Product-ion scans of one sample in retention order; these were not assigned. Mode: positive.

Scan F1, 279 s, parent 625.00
84.9600 = 11
112.1124 = 19
133.0871 = 12
136.0638 = 13
156.1015 = 15
200.0706 = 13
285.1303 = 11
351.1777 = 19
365.1938 = 16
367.2081 = 13
414.2491 = 14
441.2451 = 15
465.2672 = 100
466.2717 = 23
479.2463 = 42
493.2275 = 11
561.2505 = 11
621.3820 = 26

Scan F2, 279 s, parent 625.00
84.9602 = 12
112.1124 = 18
133.0860 = 14
136.0625 = 13
156.1018 = 18
200.0710 = 13
201.0477 = 12
279.0932 = 12
291.2055 = 11
311.1829 = 11
351.1779 = 19
365.1936 = 15
367.2082 = 14
441.2453 = 20
465.2672 = 100
466.2713 = 22
479.2467 = 40
621.3828 = 32

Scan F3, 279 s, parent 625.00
84.9597 = 14
112.1124 = 20
133.0868 = 19
136.0628 = 14
156.1019 = 13
200.0715 = 17
201.0475 = 13
279.0944 = 15
291.2055 = 14
351.1783 = 19
365.1936 = 19
367.2089 = 18
441.2460 = 30
465.2670 = 100
466.2726 = 23
479.2459 = 42
621.3834 = 39
622.3864 = 12

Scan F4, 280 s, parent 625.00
84.9601 = 12
112.1124 = 19
133.0869 = 23
136.0630 = 14
200.0714 = 17
255.2440 = 14
279.0952 = 14
291.2050 = 13
351.1789 = 18
365.1930 = 20
367.2090 = 21
441.2452 = 34
454.3269 = 14
465.2672 = 100
466.2721 = 23
479.2478 = 44
481.2542 = 13
621.3831 = 33

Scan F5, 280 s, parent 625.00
89.0600 = 12
112.1127 = 15
133.0868 = 28
136.0627 = 10
177.1118 = 12
200.0713 = 13
255.2435 = 14
340.1794 = 10
351.1791 = 13
365.1940 = 16
367.2087 = 18
441.2468 = 34
465.2675 = 100
466.2710 = 22
479.2472 = 42
481.2561 = 14
525.2891 = 12
621.3832 = 20

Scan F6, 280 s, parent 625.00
89.0603 = 11
112.1124 = 14
133.0864 = 23
177.1102 = 15
255.2442 = 12
340.1800 = 9
351.1793 = 10
365.1936 = 17
367.2093 = 16
441.2465 = 27
454.3267 = 11
465.2677 = 100
466.2712 = 22
479.2474 = 46
480.2506 = 10
481.2578 = 13
525.2880 = 12
621.3840 = 15

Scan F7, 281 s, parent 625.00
112.1127 = 13
133.0866 = 18
136.0636 = 10
177.1068 = 22
224.1446 = 11
324.1789 = 11
351.1790 = 12
365.1935 = 20
367.2093 = 19
441.2458 = 26
454.3281 = 19
465.2672 = 100
466.2713 = 21
479.2469 = 58
480.2495 = 12
481.2549 = 11
493.2252 = 10
621.3839 = 13

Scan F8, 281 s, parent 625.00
112.1122 = 13
133.0868 = 12
136.0621 = 11
177.1037 = 32
195.1127 = 11
224.1434 = 12
324.1788 = 14
365.1942 = 23
367.2088 = 27
441.2451 = 27
454.3272 = 35
465.2668 = 100
466.2698 = 20
479.2465 = 65
480.2495 = 14
493.2256 = 13
562.3941 = 12
621.3833 = 13

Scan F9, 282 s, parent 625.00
95.0243 = 14
112.1123 = 12
136.0630 = 11
177.1031 = 45
195.1133 = 16
224.1432 = 10
324.1790 = 11
365.1942 = 23
367.2092 = 41
441.2461 = 24
454.3276 = 34
465.2676 = 100
466.2711 = 22
479.2469 = 62
480.2505 = 13
493.2278 = 15
523.2729 = 10
562.3937 = 18

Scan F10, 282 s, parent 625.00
84.9602 = 8
95.0243 = 14
112.1121 = 10
136.0626 = 9
177.1029 = 45
195.1127 = 16
279.0927 = 8
365.1939 = 22
367.2093 = 41
368.2124 = 9
441.2455 = 18
454.3277 = 18
465.2671 = 100
466.2714 = 21
479.2466 = 48
480.2491 = 10
493.2273 = 11
562.3948 = 17

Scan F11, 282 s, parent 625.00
84.9606 = 9
95.0243 = 19
112.1122 = 11
136.0627 = 9
177.1026 = 58
195.1131 = 22
201.0475 = 8
277.1913 = 9
365.1938 = 26
367.2094 = 48
368.2130 = 10
441.2455 = 21
465.2672 = 100
466.2707 = 21
479.2469 = 43
480.2492 = 9
493.2266 = 10
562.3936 = 13

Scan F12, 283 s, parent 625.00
84.9602 = 11
95.0240 = 32
112.1121 = 13
136.0630 = 11
177.1028 = 100
178.1053 = 11
195.1132 = 37
201.0473 = 11
277.1920 = 16
279.0932 = 11
365.1940 = 34
367.2093 = 64
368.2132 = 13
441.2460 = 30
465.2672 = 94
466.2710 = 20
479.2469 = 41
562.3925 = 10

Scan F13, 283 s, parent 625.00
84.9601 = 9
95.0245 = 34
112.1123 = 12
136.0630 = 10
175.0868 = 11
177.1026 = 100
178.1057 = 11
195.1132 = 36
255.1835 = 10
277.1921 = 17
365.1935 = 32
367.2094 = 61
368.2126 = 12
441.2462 = 29
465.2674 = 49
466.2702 = 11
479.2475 = 28
567.2983 = 9

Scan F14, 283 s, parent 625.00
95.0246 = 35
112.1124 = 14
177.1026 = 100
178.1057 = 11
184.1128 = 15
195.1131 = 37
200.0709 = 11
200.1442 = 12
277.1918 = 18
337.2099 = 12
365.1938 = 38
367.2094 = 77
368.2132 = 15
436.2803 = 11
441.2456 = 32
465.2671 = 27
479.2467 = 19
567.2997 = 11

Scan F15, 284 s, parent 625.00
95.0245 = 25
112.1124 = 15
177.1025 = 73
184.1130 = 27
185.1194 = 16
195.1132 = 29
200.0712 = 16
200.1439 = 22
277.1921 = 15
279.0947 = 12
337.2107 = 16
365.1942 = 51
367.2093 = 100
368.2123 = 20
383.1763 = 17
441.2456 = 42
562.3934 = 15
567.2991 = 13

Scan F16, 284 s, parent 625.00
95.0245 = 15
112.1128 = 17
177.1024 = 43
184.1125 = 42
185.1198 = 26
195.1132 = 18
200.0712 = 23
200.1440 = 35
307.1522 = 16
365.1942 = 71
366.1981 = 15
367.2094 = 100
368.2130 = 21
383.1756 = 17
441.2463 = 58
442.2485 = 14
562.3932 = 21
567.2980 = 16

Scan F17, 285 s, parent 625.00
112.1128 = 20
177.1021 = 26
184.1124 = 50
185.1193 = 29
200.0714 = 42
200.1436 = 43
276.1965 = 18
279.0953 = 17
294.2066 = 18
307.1522 = 26
311.1833 = 19
365.1936 = 100
366.1981 = 21
367.2090 = 77
441.2459 = 74
442.2497 = 17
562.3931 = 21
567.2988 = 17

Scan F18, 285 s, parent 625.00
84.9601 = 16
112.1122 = 19
184.1125 = 29
185.1203 = 19
200.0713 = 48
200.1436 = 25
279.0946 = 15
307.1529 = 30
311.1835 = 16
365.1934 = 100
366.1977 = 19
367.2085 = 40
441.2460 = 65
442.2485 = 17
509.2938 = 19
523.2728 = 17
562.3922 = 14
567.2979 = 15

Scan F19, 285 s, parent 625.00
84.9600 = 17
112.1126 = 17
184.1131 = 15
200.0711 = 42
200.1434 = 14
201.0476 = 15
279.0948 = 16
307.1525 = 28
365.1940 = 100
366.1980 = 19
367.2085 = 22
383.2045 = 15
441.2464 = 66
442.2495 = 18
509.2935 = 27
523.2727 = 19
553.3201 = 15
567.2996 = 17

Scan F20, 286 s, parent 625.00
84.9597 = 19
112.1126 = 21
136.0634 = 18
200.0713 = 40
201.0481 = 16
279.0948 = 20
307.1521 = 28
365.1938 = 100
366.1978 = 19
367.2075 = 21
383.2036 = 18
441.2456 = 85
442.2478 = 24
509.2924 = 43
523.2731 = 29
539.3027 = 17
553.3191 = 19
567.2983 = 19

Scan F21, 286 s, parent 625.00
84.9601 = 21
112.1126 = 21
136.0623 = 16
200.0712 = 23
201.0471 = 18
279.0938 = 19
307.1532 = 23
365.1937 = 81
367.2096 = 22
383.2047 = 19
441.2456 = 100
442.2473 = 27
443.2277 = 18
509.2929 = 69
523.2722 = 35
539.3042 = 24
562.3932 = 21
567.2984 = 21

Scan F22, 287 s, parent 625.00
84.9601 = 20
112.1122 = 21
136.0628 = 21
279.0941 = 19
307.1533 = 21
362.1921 = 18
365.1938 = 67
367.2072 = 22
383.2024 = 22
441.2457 = 100
442.2450 = 33
443.2292 = 23
509.2929 = 82
510.2976 = 20
523.2719 = 44
539.3039 = 39
562.3929 = 25
567.2988 = 22

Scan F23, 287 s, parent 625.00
112.1126 = 26
136.0628 = 25
201.0472 = 21
279.0945 = 21
307.1527 = 23
362.1904 = 25
365.1934 = 65
367.2094 = 31
383.2039 = 29
441.2460 = 100
442.2448 = 34
443.2272 = 23
509.2932 = 88
510.2968 = 20
523.2723 = 63
539.3027 = 53
562.3941 = 38
567.2982 = 26

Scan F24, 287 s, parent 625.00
84.9600 = 24
112.1126 = 28
133.0862 = 29
136.0632 = 30
362.1905 = 32
365.1938 = 79
367.2083 = 42
383.2029 = 36
441.2455 = 100
442.2439 = 35
443.2291 = 24
509.2928 = 95
510.2961 = 23
523.2719 = 88
525.2825 = 25
539.3029 = 48
562.3932 = 63
567.2985 = 29

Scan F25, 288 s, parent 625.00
112.1125 = 30
133.0870 = 36
136.0626 = 25
212.1419 = 25
309.2160 = 23
362.1913 = 48
365.1934 = 85
367.2080 = 51
383.2023 = 35
441.2456 = 83
442.2444 = 23
509.2931 = 100
523.2722 = 91
525.2857 = 34
539.3029 = 25
562.3933 = 84
563.3963 = 23
569.3133 = 28

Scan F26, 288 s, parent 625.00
112.1124 = 23
133.0867 = 37
177.1124 = 19
209.2016 = 34
212.1405 = 21
309.2156 = 19
362.1914 = 46
365.1936 = 81
367.2084 = 48
383.2026 = 26
441.2457 = 63
509.2932 = 100
510.2956 = 23
523.2727 = 62
525.2849 = 32
562.3939 = 73
563.3972 = 21
569.3145 = 30

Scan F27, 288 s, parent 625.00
112.1126 = 19
127.1234 = 18
133.0869 = 30
209.2019 = 58
307.1519 = 20
362.1913 = 37
365.1940 = 100
366.1976 = 19
367.2086 = 51
383.2014 = 26
441.2464 = 60
450.2941 = 18
509.2932 = 99
510.2978 = 23
523.2731 = 54
525.2849 = 27
562.3942 = 60
569.3144 = 20

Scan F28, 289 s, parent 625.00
112.1124 = 17
127.1236 = 26
133.0865 = 15
209.2020 = 75
307.1524 = 20
347.1829 = 13
362.1913 = 17
365.1938 = 100
366.1978 = 20
367.2089 = 46
383.2031 = 18
441.2455 = 48
443.2262 = 14
450.2927 = 19
509.2941 = 85
510.2978 = 19
523.2730 = 39
562.3937 = 35

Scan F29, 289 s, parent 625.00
84.9600 = 11
112.1118 = 13
127.1232 = 33
209.2017 = 100
210.2041 = 14
250.1425 = 13
307.1525 = 20
347.1828 = 12
365.1933 = 92
366.1966 = 18
367.2084 = 42
383.2013 = 18
441.2457 = 42
450.2934 = 25
509.2934 = 83
510.2975 = 19
523.2720 = 32
562.3937 = 20

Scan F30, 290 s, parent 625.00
112.1124 = 11
127.1233 = 36
136.0628 = 8
209.2017 = 100
210.2047 = 15
279.0947 = 9
307.1520 = 15
347.1827 = 10
365.1932 = 78
366.1967 = 15
367.2086 = 36
383.2032 = 15
441.2453 = 34
450.2930 = 33
509.2929 = 91
510.2962 = 20
523.2722 = 28
562.3927 = 14

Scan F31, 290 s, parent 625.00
112.1123 = 8
127.1232 = 31
145.0753 = 8
209.2016 = 91
210.2053 = 14
307.1513 = 14
347.1833 = 9
365.1936 = 73
366.1970 = 14
367.2083 = 27
383.2010 = 12
441.2458 = 28
450.2932 = 33
451.2968 = 8
509.2931 = 100
510.2955 = 22
523.2717 = 26
562.3942 = 13

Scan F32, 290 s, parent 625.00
112.1123 = 8
127.1234 = 30
145.0754 = 8
209.2018 = 86
210.2048 = 13
307.1519 = 16
347.1836 = 10
365.1935 = 83
366.1968 = 16
367.2081 = 25
383.2020 = 11
441.2461 = 25
450.2941 = 27
509.2933 = 100
510.2968 = 23
523.2723 = 33
524.2767 = 8
562.3936 = 15

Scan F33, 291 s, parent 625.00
91.0547 = 7
112.1129 = 7
127.1235 = 25
209.2018 = 75
210.2041 = 11
307.1523 = 18
347.1836 = 13
365.1937 = 100
366.1980 = 19
367.2084 = 27
383.2007 = 10
441.2459 = 20
450.2940 = 17
509.2935 = 79
510.2963 = 17
523.2727 = 37
524.2755 = 8
562.3940 = 16

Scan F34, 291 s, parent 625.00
112.1129 = 7
127.1233 = 20
209.2019 = 58
210.2047 = 9
307.1521 = 18
347.1834 = 12
365.1939 = 100
366.1979 = 19
367.2083 = 30
383.1996 = 10
441.2459 = 18
450.2942 = 7
509.2935 = 58
510.2970 = 13
523.2726 = 33
524.2774 = 8
537.2529 = 7
562.3939 = 18

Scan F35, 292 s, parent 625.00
91.0547 = 7
112.1124 = 7
127.1233 = 17
209.2018 = 49
210.2049 = 7
307.1518 = 18
347.1838 = 12
365.1938 = 100
366.1974 = 19
367.2081 = 37
383.2012 = 10
441.2454 = 16
509.2936 = 63
510.2966 = 13
523.2728 = 36
524.2754 = 8
537.2552 = 8
562.3942 = 20

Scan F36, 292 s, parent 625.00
112.1126 = 9
127.1231 = 11
209.2014 = 32
293.2222 = 9
307.1520 = 19
347.1826 = 12
365.1934 = 100
366.1973 = 19
367.2084 = 42
368.2122 = 8
383.1980 = 13
441.2455 = 12
509.2931 = 83
510.2958 = 19
523.2720 = 37
524.2756 = 9
537.2546 = 8
562.3934 = 17

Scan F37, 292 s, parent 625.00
112.1125 = 8
209.2020 = 17
233.2014 = 11
293.2228 = 12
307.1523 = 17
347.1836 = 10
365.1939 = 100
366.1976 = 19
367.2086 = 41
383.2011 = 10
441.2455 = 10
450.2927 = 9
509.2936 = 87
510.2965 = 20
523.2720 = 31
524.2756 = 8
537.2561 = 8
562.3945 = 9

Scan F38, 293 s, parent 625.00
69.0449 = 8
112.1123 = 7
151.1228 = 18
209.2015 = 7
233.2019 = 30
293.2218 = 11
307.1523 = 17
347.1819 = 10
365.1936 = 100
366.1969 = 19
367.2084 = 42
368.2117 = 7
383.2044 = 7
441.2447 = 9
450.2938 = 13
509.2933 = 70
510.2968 = 16
523.2721 = 24

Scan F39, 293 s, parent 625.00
69.0453 = 18
112.1126 = 8
151.1234 = 42
233.2018 = 71
234.2051 = 12
293.2228 = 7
307.1523 = 16
347.1826 = 11
365.1938 = 100
366.1978 = 19
367.2088 = 45
368.2121 = 9
383.1986 = 12
441.2461 = 10
450.2934 = 17
509.2934 = 58
510.2973 = 13
523.2728 = 25

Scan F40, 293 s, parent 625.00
69.0451 = 25
112.1122 = 7
151.1232 = 62
152.1257 = 6
233.2017 = 100
234.2050 = 18
307.1522 = 12
347.1822 = 8
365.1937 = 72
366.1982 = 13
367.2084 = 37
368.2121 = 7
383.2044 = 8
441.2455 = 9
450.2933 = 22
509.2932 = 30
510.2965 = 7
523.2728 = 18

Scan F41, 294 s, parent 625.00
69.0451 = 25
151.1232 = 61
152.1258 = 6
233.2016 = 100
234.2048 = 18
307.1524 = 8
311.1831 = 6
365.1934 = 38
366.1970 = 7
367.2089 = 26
368.2118 = 5
383.2005 = 7
441.2452 = 7
450.2937 = 25
451.2972 = 6
463.3250 = 5
509.2935 = 10
523.2725 = 10

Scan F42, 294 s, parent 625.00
69.0450 = 24
151.1232 = 61
152.1261 = 6
233.2017 = 100
234.2047 = 18
297.2173 = 4
307.1523 = 7
311.1831 = 8
365.1933 = 23
366.1969 = 4
367.2086 = 20
383.2022 = 6
384.2042 = 7
441.2458 = 7
450.2939 = 30
451.2964 = 7
463.3257 = 5
523.2734 = 5

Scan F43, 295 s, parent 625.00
69.0451 = 26
112.1124 = 3
151.1233 = 63
152.1265 = 6
233.2021 = 100
234.2051 = 18
307.1525 = 7
311.1840 = 9
365.1942 = 17
367.2092 = 18
368.2116 = 3
383.2019 = 5
384.2048 = 7
441.2456 = 6
450.2942 = 28
451.2967 = 6
463.3251 = 4
553.3194 = 4

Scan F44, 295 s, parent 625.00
69.0449 = 28
133.0869 = 3
151.1234 = 68
152.1263 = 7
233.2022 = 100
234.2051 = 20
307.1521 = 6
311.1839 = 8
365.1938 = 14
367.2090 = 16
368.2123 = 3
383.2008 = 4
384.2044 = 9
441.2465 = 4
450.2938 = 17
451.2979 = 4
553.3190 = 5
569.3105 = 3

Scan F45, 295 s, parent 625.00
69.0451 = 31
133.0869 = 3
151.1234 = 77
152.1264 = 8
233.2025 = 100
234.2052 = 23
307.1523 = 4
311.1841 = 5
365.1938 = 12
367.2091 = 17
383.2022 = 3
384.2046 = 9
450.2939 = 8
553.3197 = 5
569.3131 = 4
613.3410 = 3

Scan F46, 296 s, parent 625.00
69.0451 = 33
151.1235 = 81
152.1263 = 8
233.2027 = 100
234.2052 = 24
305.2224 = 3
307.1525 = 3
365.1937 = 11
367.2094 = 18
368.2133 = 3
384.2047 = 7
450.2939 = 3
553.3205 = 5
567.2990 = 3

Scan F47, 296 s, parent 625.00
69.0452 = 30
151.1235 = 78
152.1266 = 8
233.2025 = 100
234.2051 = 23
305.2230 = 4
307.1523 = 3
365.1938 = 11
367.2093 = 23
368.2132 = 4
384.2046 = 5
543.2418 = 4
553.3202 = 5
567.2993 = 4
583.3289 = 4

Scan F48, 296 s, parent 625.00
69.0450 = 25
151.1234 = 67
152.1261 = 7
233.2022 = 100
234.2051 = 20
305.2229 = 6
307.1528 = 4
365.1937 = 13
367.2093 = 30
368.2130 = 6
384.2044 = 3
441.2471 = 4
543.2417 = 4
553.3196 = 7
567.2984 = 6
577.3123 = 3
583.3301 = 4

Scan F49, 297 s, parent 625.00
69.0452 = 23
123.0548 = 5
151.1236 = 58
152.1263 = 5
223.1436 = 5
233.2023 = 100
234.2053 = 16
302.2122 = 9
305.2231 = 11
307.1531 = 7
311.1831 = 5
365.1942 = 20
367.2097 = 44
368.2137 = 8
383.1988 = 5
441.2466 = 7
553.3198 = 15
567.2985 = 10

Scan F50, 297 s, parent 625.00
69.0452 = 25
123.0554 = 13
151.1232 = 57
223.1445 = 12
233.2019 = 100
234.2057 = 17
302.2122 = 57
303.2153 = 12
305.2232 = 26
307.1521 = 15
311.1838 = 16
365.1938 = 43
366.1970 = 9
367.2095 = 77
368.2123 = 14
441.2461 = 18
553.3194 = 35
567.2989 = 21

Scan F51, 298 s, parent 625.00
69.0452 = 10
123.0551 = 16
151.1231 = 25
223.1439 = 16
233.2019 = 46
302.2122 = 100
303.2147 = 22
305.2231 = 34
307.1528 = 12
311.1829 = 19
361.2167 = 8
365.1939 = 35
367.2093 = 56
368.2127 = 10
383.1991 = 12
441.2458 = 15
553.3193 = 31
567.2994 = 18

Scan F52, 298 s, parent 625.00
123.0554 = 14
151.1231 = 10
223.1446 = 14
233.2021 = 17
302.2122 = 100
303.2151 = 19
305.2234 = 32
306.2258 = 6
307.1524 = 9
311.1834 = 16
365.1938 = 23
367.2096 = 34
368.2130 = 6
383.2023 = 7
441.2458 = 11
553.3195 = 28
554.3224 = 7
567.2995 = 13

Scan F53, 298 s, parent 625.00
123.0555 = 14
151.1224 = 7
223.1446 = 14
233.2018 = 12
302.2121 = 100
303.2153 = 20
305.2231 = 33
307.1523 = 8
311.1834 = 14
361.2158 = 7
365.1940 = 25
367.2096 = 34
368.2124 = 6
383.2007 = 7
441.2461 = 11
553.3199 = 44
554.3230 = 11
567.2981 = 14

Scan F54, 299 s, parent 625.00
123.0554 = 14
223.1441 = 13
233.2016 = 12
302.2119 = 90
303.2151 = 18
305.2228 = 31
307.1529 = 12
311.1832 = 14
361.2131 = 13
365.1936 = 41
366.1965 = 8
367.2090 = 51
368.2121 = 9
383.1991 = 10
441.2450 = 14
553.3197 = 100
554.3228 = 25
567.2983 = 24

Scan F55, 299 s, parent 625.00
84.9602 = 6
223.1444 = 6
233.2017 = 7
279.0943 = 5
302.2120 = 28
303.2160 = 5
305.2233 = 11
307.1523 = 8
361.2135 = 8
365.1940 = 33
366.1978 = 6
367.2097 = 41
368.2130 = 7
441.2452 = 7
553.3200 = 100
554.3230 = 25
567.2991 = 22
569.2938 = 6

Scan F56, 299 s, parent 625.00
84.9601 = 6
112.1128 = 6
279.0942 = 6
302.2122 = 10
307.1531 = 7
361.2125 = 10
365.1937 = 36
366.1971 = 7
367.2094 = 41
368.2133 = 8
383.2014 = 6
441.2467 = 9
450.2928 = 6
553.3198 = 100
554.3229 = 24
567.2994 = 28
568.3032 = 8
569.2955 = 6

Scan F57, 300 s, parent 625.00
84.9599 = 8
112.1125 = 8
279.0940 = 9
307.1523 = 10
361.2111 = 20
365.1935 = 53
366.1967 = 10
367.2087 = 58
368.2116 = 11
383.1997 = 9
441.2452 = 15
450.2925 = 15
549.3624 = 8
553.3201 = 100
554.3229 = 23
567.2986 = 43
568.3034 = 11
581.2792 = 8

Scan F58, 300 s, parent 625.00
112.1125 = 15
201.0473 = 12
279.0943 = 13
307.1524 = 15
361.2116 = 35
365.1942 = 77
366.1977 = 15
367.2092 = 89
368.2134 = 16
381.1879 = 16
383.2039 = 13
441.2468 = 30
450.2935 = 34
553.3198 = 100
554.3238 = 24
567.2990 = 58
568.3028 = 16
581.2810 = 12

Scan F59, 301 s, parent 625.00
112.1127 = 14
279.0940 = 13
293.2228 = 17
307.1534 = 15
361.2114 = 28
365.1942 = 82
366.1968 = 15
367.2091 = 99
368.2122 = 16
381.1869 = 18
383.2031 = 16
406.2154 = 18
441.2456 = 41
450.2936 = 40
553.3196 = 100
554.3230 = 24
567.2991 = 50
568.3046 = 13

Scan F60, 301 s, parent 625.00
112.1126 = 12
211.1447 = 12
293.2229 = 22
307.1531 = 12
361.2125 = 13
365.1937 = 69
366.1975 = 14
367.2090 = 71
368.2122 = 12
381.1870 = 10
383.2010 = 15
406.2170 = 20
441.2460 = 31
450.2939 = 26
553.3196 = 100
554.3233 = 25
567.2992 = 37
569.3038 = 11

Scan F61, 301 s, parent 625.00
112.1126 = 9
129.0674 = 9
211.1437 = 14
293.2226 = 24
307.1523 = 11
365.1938 = 63
366.1973 = 12
367.2087 = 41
383.2014 = 12
405.1895 = 9
406.2155 = 22
441.2459 = 24
450.2933 = 11
553.3200 = 100
554.3234 = 24
567.2984 = 32
568.3032 = 9
569.3025 = 10

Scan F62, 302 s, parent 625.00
129.0675 = 9
133.0877 = 10
211.1445 = 14
281.2237 = 10
293.2224 = 28
307.1520 = 12
365.1940 = 54
366.1984 = 11
367.2091 = 30
383.2028 = 10
406.2169 = 30
406.7191 = 11
441.2464 = 16
553.3197 = 100
554.3235 = 24
567.2993 = 28
569.3073 = 11
613.3391 = 8

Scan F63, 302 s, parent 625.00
129.0673 = 9
133.0877 = 12
211.1447 = 15
281.2230 = 14
293.2226 = 28
307.1523 = 13
365.1938 = 55
366.1971 = 11
367.2086 = 26
383.2017 = 12
406.2162 = 41
406.7188 = 15
441.2448 = 10
553.3195 = 100
554.3227 = 25
567.2995 = 31
569.3066 = 14
613.3398 = 11

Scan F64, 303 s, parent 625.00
112.1123 = 16
133.0878 = 17
277.1889 = 15
281.2230 = 25
293.2228 = 31
307.1523 = 18
365.1941 = 79
366.1982 = 15
367.2091 = 41
383.2033 = 17
405.1908 = 16
406.2171 = 53
406.7188 = 18
553.3202 = 100
554.3230 = 25
563.3776 = 17
567.2987 = 48
569.3076 = 17

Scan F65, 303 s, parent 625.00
112.1125 = 23
149.0237 = 17
277.1891 = 26
279.0945 = 15
281.2233 = 39
293.2224 = 18
305.1837 = 16
307.1523 = 21
365.1940 = 100
366.1983 = 20
367.2093 = 58
383.2034 = 20
405.1895 = 20
406.2160 = 36
553.3198 = 62
554.3235 = 15
563.3783 = 25
567.2986 = 49

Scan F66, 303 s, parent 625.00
84.9599 = 13
112.1124 = 20
149.0239 = 24
277.1890 = 25
281.2227 = 37
305.1831 = 14
307.1524 = 23
347.1839 = 15
365.1942 = 100
366.1972 = 21
367.2090 = 58
383.2030 = 19
405.1884 = 17
406.2154 = 18
553.3196 = 25
563.3779 = 19
567.2986 = 29
597.3460 = 20

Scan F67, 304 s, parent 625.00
112.1124 = 16
149.0238 = 18
201.0471 = 11
277.1895 = 14
279.0941 = 11
281.2231 = 29
307.1518 = 24
338.1941 = 12
347.1832 = 13
365.1937 = 100
366.1971 = 19
367.2089 = 53
368.2125 = 11
383.2030 = 14
405.1897 = 12
563.3768 = 12
567.2983 = 13
597.3459 = 19

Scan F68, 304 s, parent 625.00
84.9603 = 10
112.1128 = 12
149.0241 = 11
201.0470 = 8
279.0939 = 8
281.2226 = 18
307.1520 = 21
338.1939 = 12
347.1841 = 14
365.1935 = 100
366.1970 = 20
367.2084 = 49
368.2130 = 9
383.2043 = 10
405.1890 = 11
563.3766 = 9
597.3454 = 16
611.3251 = 11

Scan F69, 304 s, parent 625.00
84.9601 = 9
112.1124 = 12
279.0934 = 9
281.2227 = 14
307.1516 = 20
338.1935 = 11
347.1826 = 13
365.1936 = 100
366.1970 = 21
367.2086 = 52
368.2120 = 9
383.2012 = 11
405.1891 = 11
441.2456 = 9
509.2992 = 8
563.3776 = 11
597.3453 = 18
611.3239 = 14

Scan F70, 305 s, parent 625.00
84.9599 = 13
112.1122 = 19
201.0469 = 12
279.0940 = 13
281.2230 = 11
307.1525 = 20
311.1826 = 11
347.1838 = 16
365.1935 = 100
366.1973 = 21
367.2088 = 58
368.2122 = 11
383.2014 = 15
405.1889 = 15
441.2451 = 17
563.3779 = 26
597.3453 = 31
611.3248 = 22

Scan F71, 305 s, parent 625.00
84.9601 = 22
112.1123 = 27
201.0468 = 18
279.0935 = 18
307.1521 = 22
311.1831 = 29
333.1779 = 15
365.1935 = 100
366.1977 = 19
367.2093 = 71
383.2025 = 25
405.1890 = 20
427.2659 = 15
441.2451 = 33
563.3769 = 63
564.3814 = 18
597.3445 = 56
611.3249 = 36

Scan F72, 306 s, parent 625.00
84.9603 = 28
91.0545 = 22
112.1123 = 36
201.0467 = 24
267.1577 = 20
279.0937 = 28
307.1539 = 22
311.1828 = 55
333.1785 = 28
365.1928 = 84
367.2088 = 77
383.2024 = 30
405.1885 = 23
441.2453 = 43
563.3770 = 100
564.3798 = 29
597.3452 = 69
611.3245 = 49

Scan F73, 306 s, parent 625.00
84.9597 = 28
112.1124 = 36
201.0470 = 27
279.0939 = 27
307.1531 = 25
311.1831 = 74
333.1789 = 41
365.1936 = 74
367.2090 = 75
383.2025 = 29
405.1906 = 28
441.2461 = 33
504.1856 = 35
563.3780 = 100
564.3807 = 31
597.3459 = 100
598.3475 = 28
611.3243 = 58

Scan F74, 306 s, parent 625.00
84.9599 = 16
112.1122 = 19
147.0442 = 15
201.0463 = 14
279.0941 = 15
307.1524 = 14
311.1833 = 37
323.1466 = 15
333.1789 = 28
365.1934 = 37
367.2084 = 45
405.1892 = 14
441.2454 = 16
504.1845 = 27
563.3779 = 51
597.3456 = 100
598.3497 = 29
611.3246 = 33

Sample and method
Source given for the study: cover crops
Preparation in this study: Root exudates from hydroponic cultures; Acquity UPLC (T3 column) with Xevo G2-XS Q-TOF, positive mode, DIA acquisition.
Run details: method: UPLC T3 column, positive mode, Q-TOF DIA; setting: hydroponic; material: root exudate
Project: CoverCrop RootExudates LCMS/MS DIA
MassIVE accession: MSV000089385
